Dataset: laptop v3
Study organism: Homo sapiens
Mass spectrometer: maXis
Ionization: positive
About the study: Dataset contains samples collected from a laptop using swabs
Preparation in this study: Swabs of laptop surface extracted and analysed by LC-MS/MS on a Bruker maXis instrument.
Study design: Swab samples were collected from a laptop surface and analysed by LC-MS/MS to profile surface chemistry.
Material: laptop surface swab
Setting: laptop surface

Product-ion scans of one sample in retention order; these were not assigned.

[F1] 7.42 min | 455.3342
strong (>30%): 455.3356
medium (5-30%): 95.0559 185.1353 430.2843 256.9982 93.0840 175.1358 187.1511 195.1205 251.0463 257.1831 304.8039 215.7580 452.4281 372.2719 453.1390 122.1019 146.8946 196.0744 176.1610 236.0834 397.3351

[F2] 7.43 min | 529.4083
strong (>30%): 529.4069
medium (5-30%): 142.9387 461.2926 409.3262
weak (<5%): 133.1010 277.1872 449.3165 527.3787 195.1044 351.2266 428.2285 233.1107 173.0630 345.1857 446.9042 340.0694 420.3519 425.3283 106.0120 231.1717 269.2548 270.0287

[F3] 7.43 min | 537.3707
strong (>30%): 537.3754
medium (5-30%): 535.3712 535.3854 534.3914 147.0443 499.3196 129.0719 509.3226 179.1082 293.2097 313.1648 257.0428 275.1800 186.1242 281.1282 92.0517 175.1464 203.0266 363.2912 522.5066 187.1429 259.1641

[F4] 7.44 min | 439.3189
strong (>30%): 439.3218
medium (5-30%): 265.2404 395.2059 203.1884 246.1025 259.1645 339.2818 172.9743 119.0951 264.2600 151.1110 131.0838 133.1041 229.0694 437.2431 159.1148 342.2662 424.3205 105.0684 267.2164 386.4630 106.8533

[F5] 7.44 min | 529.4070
strong (>30%): 529.4083
medium (5-30%): 527.3934
weak (<5%): 142.9373 409.3260 410.3416 405.2973 159.0822 149.1326 111.0941 239.1274 209.0609 334.2496 324.6884 461.2967 151.1110 376.9756 467.1517 195.0819 113.1132 229.1537 107.0569 288.1878

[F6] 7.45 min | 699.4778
strong (>30%): 699.4787
medium (5-30%): 401.2323 697.4749 696.4725 402.2335
weak (<5%): 337.1105 417.2275 227.1270 399.2166 381.2269 191.1002 419.2451 257.1580 311.3048 633.3565 250.2721 490.3562 391.2233 435.3342 111.1150 153.0950 629.3627

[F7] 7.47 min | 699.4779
strong (>30%): 699.4773
medium (5-30%): 697.4612 401.2280 696.4880 695.4800
weak (<5%): 385.2118 337.1092 696.5566 460.3679 483.3585 400.6517 643.4467 445.2788 209.1267 337.1603 695.5381 151.1157 283.1571 452.2674 262.1305 440.2451 362.9360

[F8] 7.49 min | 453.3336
strong (>30%): 453.3344
medium (5-30%): 173.1257 84.9608 151.0716 315.2194 86.0383 157.9302 391.3365 451.3337 157.0991 212.1569 187.1501 393.2783 133.1024 145.0987 169.1027 205.1948 240.1782 373.7963 119.0865 130.0700 255.2159

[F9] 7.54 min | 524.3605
strong (>30%): 524.3615
weak (<5%): 521.3888 123.1214 198.2442 507.3951 142.9383 143.0782 264.2051 95.0483 107.0857 242.9990 387.2508 507.7358 222.9204 123.0752 214.0849 301.1699 183.0580 207.1733 465.3311 365.1246 195.1236

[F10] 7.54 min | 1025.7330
strong (>30%): 1025.7313
weak (<5%): 1023.6653 1023.6130 1022.7172 289.1112 1021.7006 335.2101 1021.6423 1023.7162 517.4197 505.3727 543.3560 533.3788 661.3502 375.3635 673.1550 1024.1483 203.9459 456.2944 715.4704 788.5771 185.1355

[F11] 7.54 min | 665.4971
strong (>30%): 665.4966
medium (5-30%): 353.2317 662.3590 409.2594 662.4496 663.3580 663.4799 661.3641 663.4180 663.4080 542.4036
weak (<5%): 410.2613 663.5399 313.2735 662.9407 661.4700 337.1071 354.2362 210.0886 203.1090 355.2392 237.0746

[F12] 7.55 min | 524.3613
strong (>30%): 524.3621
weak (<5%): 522.3837 521.3702 387.2466 507.3963 407.2943 263.1392 378.9545 494.2137 305.7002 156.1113 259.1431

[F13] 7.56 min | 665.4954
strong (>30%): 665.4957
medium (5-30%): 662.3586 663.3625 353.2271 663.4623 409.2553 542.4061
weak (<5%): 662.4464 663.4114 411.2581 662.9337 351.2128 354.2371 373.2296 662.5051 641.6017 135.0781 241.1084 331.2710 523.3517 604.4540 217.1154

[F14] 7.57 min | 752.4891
strong (>30%): 749.4094 750.4089 752.4883
medium (5-30%): 750.4965 749.5283 750.5375 748.5249 353.3023 749.4847 423.3175 421.3182 354.3163 733.4758
weak (<5%): 421.2420 494.3596 243.2777 518.4145 747.3873 407.2340 748.4356 277.1478 164.0256

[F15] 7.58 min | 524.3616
strong (>30%): 524.3610
weak (<5%): 521.3826 142.9481 159.1146 277.2091 144.9320 397.3329

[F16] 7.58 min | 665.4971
strong (>30%): 665.4970
medium (5-30%): 662.3527 663.4612 353.2336 663.3594 409.2531 662.4423
weak (<5%): 117.0745 661.3516 45.0378 379.2524 410.2587 311.1446 177.0937 413.2687 109.1004 131.9409 644.4711 327.1831 107.0835 209.0117 323.0919

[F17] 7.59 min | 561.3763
strong (>30%): 561.3770
medium (5-30%): 558.4111 559.4015 305.1381 525.3729 249.1133 263.1653 163.1056 525.8676 317.1787 207.0385 121.1064 257.2406 426.4568 109.0702 296.9741 319.1958 137.0909 525.3449 545.3837
weak (<5%): 192.1845 217.0774

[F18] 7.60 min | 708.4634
strong (>30%): 708.4624 705.3834 706.3836
medium (5-30%): 705.4855 704.5045 706.4997
weak (<5%): 705.5982 365.1324 257.1993 341.2221 700.7070 283.1172

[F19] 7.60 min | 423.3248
strong (>30%): 423.3272
medium (5-30%): 174.9887 381.2074 147.0105 109.1035 421.2514 421.3086 242.2927 268.8506 105.0683 183.1171 133.0972 381.8443 203.1713 163.1636 187.1512 271.7668 218.0895 256.2117 213.0242 387.3116 171.9584

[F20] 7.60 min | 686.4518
strong (>30%): 686.4503
medium (5-30%): 683.4761 684.4875 684.4485
weak (<5%): 604.4465 603.4450 681.5959 649.4740 682.9078 514.7993 521.2941 675.1426 322.3956 607.9847 431.2776 435.1978 529.3637 219.1774 300.1905 293.3462 317.1400 422.2992

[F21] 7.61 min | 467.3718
strong (>30%): 467.3689
medium (5-30%): 423.3236 239.1827 465.2881 235.1069 455.0208 93.0734 161.1580 109.0599 144.0646 247.1173 174.9971 201.1582 235.1343 277.2226 465.2430 133.1021 185.0002 431.3124 147.1156 159.1197 181.0242

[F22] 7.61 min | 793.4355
strong (>30%): 793.4358
medium (5-30%): 791.5510 673.4841 184.0710 674.4891 335.2209 790.5294
weak (<5%): 789.5686 789.5275 185.0746 304.1518 435.2862 667.4884 775.7805 209.0752 538.3113 611.4439 691.4755 131.0837 241.1087 306.1527 343.2270

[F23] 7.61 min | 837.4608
strong (>30%): 837.4604 835.5536
medium (5-30%): 226.9519 717.5050 835.6046 834.5739 718.5096 541.3792 513.3560 833.5549 349.1995 351.2120 133.1041 603.2184 283.1172 82.0374 317.1613 421.2538 439.3170 323.1351 158.9617 609.4321

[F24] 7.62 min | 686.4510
strong (>30%): 686.4516
medium (5-30%): 683.4835
weak (<5%): 385.2320 684.4927 231.1783 403.2341 333.1803 339.2908 603.4493 386.2369 683.4086 684.6685 502.2619 305.1716 388.2520 191.0674 249.1474 349.2698 683.9419 683.9871 661.7456 321.2449

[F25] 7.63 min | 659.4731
strong (>30%): 659.4713
medium (5-30%): 657.4581 359.2149
weak (<5%): 657.5031 387.2480 331.1669 457.3121 293.1593 351.2079 405.2243 592.3481 656.4485 135.0407 408.3675 289.1893 317.1739 481.3851 656.5789 193.1234 445.3050 446.3841 450.1986

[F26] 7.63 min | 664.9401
strong (>30%): 664.9411
medium (5-30%): 661.4716 662.4663
weak (<5%): 353.2260 661.3561 662.9276 663.3604 227.1281 123.0423 481.3603 409.2578 662.3548 313.2746 307.1595 527.3394 293.2138 373.2633 631.5715 185.1337 255.9352 269.2554 321.2367

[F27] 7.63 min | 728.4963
strong (>30%): 728.4984
medium (5-30%): 725.5142 725.5891 726.4745 725.4773 726.5240 429.3109 207.0991 725.7322 403.2535 273.1852 726.5681
weak (<5%): 672.4800 356.2427 263.1850 683.7739 724.4871 317.2892 713.4952 716.7816 706.1258 663.4724

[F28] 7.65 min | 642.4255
strong (>30%): 642.4255
medium (5-30%): 317.1718
weak (<5%): 640.4536 639.4534 485.3530 638.9009 365.1376 107.0898 585.3907 347.2298 295.2430 318.1745 149.1035 289.1416 325.2046 357.2160 451.0888 640.2283 283.2512 573.4323 196.1025 333.1867

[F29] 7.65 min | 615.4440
strong (>30%): 615.4424
weak (<5%): 359.2339 221.0775 317.1774 613.4312 346.1991 415.2762 430.7181 119.0873 297.1629 548.4210 160.1298 249.1378 459.8353 112.1171 345.1935 393.3383 96.1292 269.1861 320.2534 612.4384 191.0974

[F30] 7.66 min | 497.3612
strong (>30%): 497.3664 495.3745
medium (5-30%): 293.1725 137.0561 225.1885 287.2410 243.1261 93.0696 331.2425 172.0393 191.1386 215.1103 361.2365 400.3060 417.2718 151.0743 216.1382 386.9009 110.0569 161.1303 261.2173 359.2964

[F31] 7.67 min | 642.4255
strong (>30%): 642.4244
medium (5-30%): 317.1721
weak (<5%): 639.4515 640.4669 287.1230 345.1920 486.3710 347.2203 259.1035 268.1738 305.1841 305.1639 440.2580 618.7108 144.0813 233.1625 313.2910 363.2322 247.0891 355.2228 638.3777 392.2070

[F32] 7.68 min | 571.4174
strong (>30%): 571.4204
medium (5-30%): 317.1718 507.3661
weak (<5%): 301.1352 532.3071 282.1544 315.1494 313.2776 458.3524 209.0723 119.1189 45.0151 306.2118 268.2636 291.1772 331.1736 335.1808 376.3966 128.9772 243.1319 275.1571 337.8766

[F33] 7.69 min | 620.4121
strong (>30%): 620.4119
medium (5-30%): 618.4456 617.4415
weak (<5%): 415.2815 603.4291 267.1516 618.3109 234.0685 198.1296 351.2590 363.2520 599.4107 502.8193 614.7634 593.5342 97.1007 349.2177 95.0871 361.1956 535.4413 583.3033 247.1238

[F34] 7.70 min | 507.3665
strong (>30%): 507.3658
medium (5-30%): 195.0972 505.3557 249.1451 127.1433 313.2764
weak (<5%): 267.1634 249.0344 196.1065 257.2486 261.2175 393.3039 420.1733 426.1620 355.3049 372.2573 94.0776 469.2432 504.3750 251.0878 251.1264 296.2657

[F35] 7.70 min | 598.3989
strong (>30%): 598.3989
weak (<5%): 595.4385 596.4208 595.4028 595.4149 321.2367 595.8741 345.2098 594.8792 343.1988 424.3126 261.1532 323.2606 484.3445 563.2169 214.1695 595.7396 465.3400 595.0764 349.2140 125.1022 533.3731

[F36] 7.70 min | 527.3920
strong (>30%): 527.3903
medium (5-30%): 481.3426 524.3622 93.0754 524.8619 507.3554 525.3855 273.1129 159.1124 347.0954 269.1379 243.1263 427.3040 326.2025 491.3676 481.4473 484.3620 257.1358 329.2336 257.1103 319.2154 336.2597

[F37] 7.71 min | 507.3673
strong (>30%): 507.3666
medium (5-30%): 505.3511 195.1018 505.3842 251.1242 109.0997 196.0972
weak (<5%): 249.1224 313.2721 123.1107 336.2490 462.3339 56.0161 162.9911 239.2354 268.1668 502.4183 267.1582 313.3240 121.1001 228.1467 103.9808

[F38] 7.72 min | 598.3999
strong (>30%): 598.4008
weak (<5%): 595.4286 596.4351 319.1853 345.2017 301.1758 343.1961 343.2184 533.3743 596.2167 275.1588 529.3733 588.1259 265.1404 333.2095 294.1916 553.0043 315.1288 321.2510 357.1924 405.3353 485.3770

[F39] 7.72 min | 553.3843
strong (>30%): 553.3849 551.3937
weak (<5%): 550.3834 211.0933

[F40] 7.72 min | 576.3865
strong (>30%): 576.3860
medium (5-30%): 573.4191 574.4216 507.3681
weak (<5%): 573.3829 317.1714 508.3649 233.0766 321.1695 517.3571 319.1859 505.3702 277.1734 211.1075 554.3472 318.1750 397.6929 469.2865 561.4163 571.8438 305.1883 436.9355

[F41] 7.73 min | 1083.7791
strong (>30%): 1083.7776
medium (5-30%): 551.3919
weak (<5%): 552.3990 553.3972 1081.7234 226.9545 535.3267 574.3698 289.1436 430.2937 231.0604 605.4086 990.7135 233.1174 249.1584 361.2256 401.2685 573.3771 346.2144 517.3842 592.4112 783.4385

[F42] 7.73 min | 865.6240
strong (>30%): 865.6238
medium (5-30%): 863.5944 861.6092 862.5762 621.4428 549.3558 861.5449 393.2205 393.1596 355.2502 571.3628 404.2271 861.9092 171.8414 309.2192 411.2789 243.1792 335.2215 465.3499 519.3453 711.6588 509.3463

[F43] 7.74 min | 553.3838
strong (>30%): 553.3842
medium (5-30%): 551.3920
weak (<5%): 211.0966 550.3843

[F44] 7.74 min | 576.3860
strong (>30%): 576.3869
medium (5-30%): 573.4112
weak (<5%): 574.4091 321.1678 317.1729 507.3655 443.3138 508.3876 291.1148 557.4177 574.4943 318.1899 433.3098 573.5171 234.2054 241.9711 125.0554 193.9255 233.0760 234.0776 541.1899 179.0712

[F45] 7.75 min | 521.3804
strong (>30%): 521.3859 519.3694
medium (5-30%): 249.1104 313.2771 455.2402 209.1153 244.1754 335.2430 135.1145 270.2579 363.2918 518.3646 151.1135 193.1205 263.1526 271.8982 314.2783 107.0508 452.3612 267.0573 456.2531 266.1429

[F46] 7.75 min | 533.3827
strong (>30%): 533.3812
medium (5-30%): 531.3793 196.1054 339.2893 251.1285 531.5417 127.0738 249.1379 175.0362 314.2748 53.9460 189.0168 203.0326 499.2938 337.9464
weak (<5%): 249.1096 475.4941 121.0978 142.0881 175.0730 459.3112 195.0995

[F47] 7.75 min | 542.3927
strong (>30%): 173.1536 115.1123 475.3449
medium (5-30%): 487.3290 539.4117 259.1422 540.3491 477.3598 539.8512 485.3546 255.1499 429.2721 289.2374 429.3094 483.3515 523.0486 317.1734 540.4121 307.9300 193.0957 157.1095 185.1378

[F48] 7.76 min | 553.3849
strong (>30%): 553.3847
weak (<5%): 551.3950

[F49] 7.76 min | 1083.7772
strong (>30%): 1083.7761
weak (<5%): 1081.7703 1081.6089 455.2241 1081.7103 587.3819 591.4070 129.9866 735.4824 575.4078 1080.7683 226.9538 600.3850 384.1721 1079.7610 825.5103 610.3911 1015.6605 1079.7086 1082.0619 417.0894 847.5262

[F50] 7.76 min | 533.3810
strong (>30%): 533.3756
medium (5-30%): 491.3501 251.1236 229.1449 277.1422 531.3723 282.2818 261.1887 313.2726 123.0842 135.1146 255.1055 340.3029 187.9658 210.0254 499.3430 531.1387 195.1043 265.9602 159.0899 221.1162 299.2579

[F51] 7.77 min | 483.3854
strong (>30%): 483.3816
medium (5-30%): 231.0997 481.3633 415.2841 286.0933 97.0694 167.1201 125.8417 195.1376
weak (<5%): 152.1126 111.0816 253.0674 285.2194 301.1391 481.4388 229.1247 480.3617 153.0928 440.3505 166.1005 216.9343 340.2829

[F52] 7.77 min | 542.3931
strong (>30%): 173.1544 317.1731 485.3466 540.3472 540.3969 539.4054 387.2790 115.1091
medium (5-30%): 510.8448 427.2983 174.1554 371.2400 313.1959 488.3265 321.2416 429.2810 355.2600 259.1528 397.3479 478.3088 124.1277 487.3307

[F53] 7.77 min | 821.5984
strong (>30%): 821.5922
medium (5-30%): 819.5697 533.3631 363.2011 532.3780 817.5735 475.3214 493.3437 577.3879 158.9670 263.1301 461.3000 401.2893 151.0427 681.9863 135.0222 414.8547 483.3539 355.2638 633.4093 819.0770 175.1178

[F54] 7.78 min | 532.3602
strong (>30%): 532.3602
weak (<5%): 530.4062 529.3803 279.1571 530.4744 249.1395 195.1020 463.3361 401.3177 445.3428 222.1197 226.2284 221.1458 387.2887 251.1257 417.3860 177.0838 467.5262 251.1792 277.1501 457.2979 261.0698

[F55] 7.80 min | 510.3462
strong (>30%): 510.3468
weak (<5%): 507.3791 467.3494 468.3581 508.3647 442.3328 297.2191 443.2973 459.6525 439.3329 231.1015 307.1943 402.3102 492.0732 343.8208 443.3293 149.0648 283.1411 314.2397 329.0461 441.3231 155.0278

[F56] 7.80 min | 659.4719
strong (>30%): 659.4667 267.1593 656.9357
medium (5-30%): 261.1501 361.2258 657.4834 657.5695 268.1668 219.1365 429.2733 656.4724 379.2404 276.1381 292.2373 600.4460 215.1397 231.1813 165.0719 181.0834 223.1505 265.1533 317.1650

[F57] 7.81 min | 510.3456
strong (>30%): 510.3450
medium (5-30%): 467.3506
weak (<5%): 468.3505 507.3694 189.0138 443.3106 469.3587 426.1408 440.9215 508.3824 429.2786 292.1722 495.4128 136.0869 323.2815 495.3375 165.0905 155.1018 439.3254 491.0406 171.0755 270.2510

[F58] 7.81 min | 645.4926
strong (>30%): 645.4903
weak (<5%): 643.4752 347.2225 317.1700 642.4522 348.2231 287.1566 527.0165 575.4002 391.2426 614.9620 347.1615 90.9883 255.1495 256.2752 553.3726 529.3290 533.3874 127.0826 171.1139 240.1307 612.0167

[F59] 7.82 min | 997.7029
strong (>30%): 997.7003
medium (5-30%): 467.3499 233.1143 529.3818 535.3873 995.6885 531.3690 533.3732
weak (<5%): 277.1727 809.6283 313.2740 419.2520 489.3509 519.3730 455.9245 259.1514 993.6837 995.4802 485.3449 685.5104 673.4641 701.5034

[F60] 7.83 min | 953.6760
strong (>30%): 953.6771
medium (5-30%): 489.3548 233.1158 490.3539
weak (<5%): 235.1385 497.3688 477.3558 483.3700 491.3628 478.3586 625.4814 135.0891 375.2057 208.1090 430.3048 949.6229 429.2991 349.1677 492.3662 842.7563 431.3225 494.2853
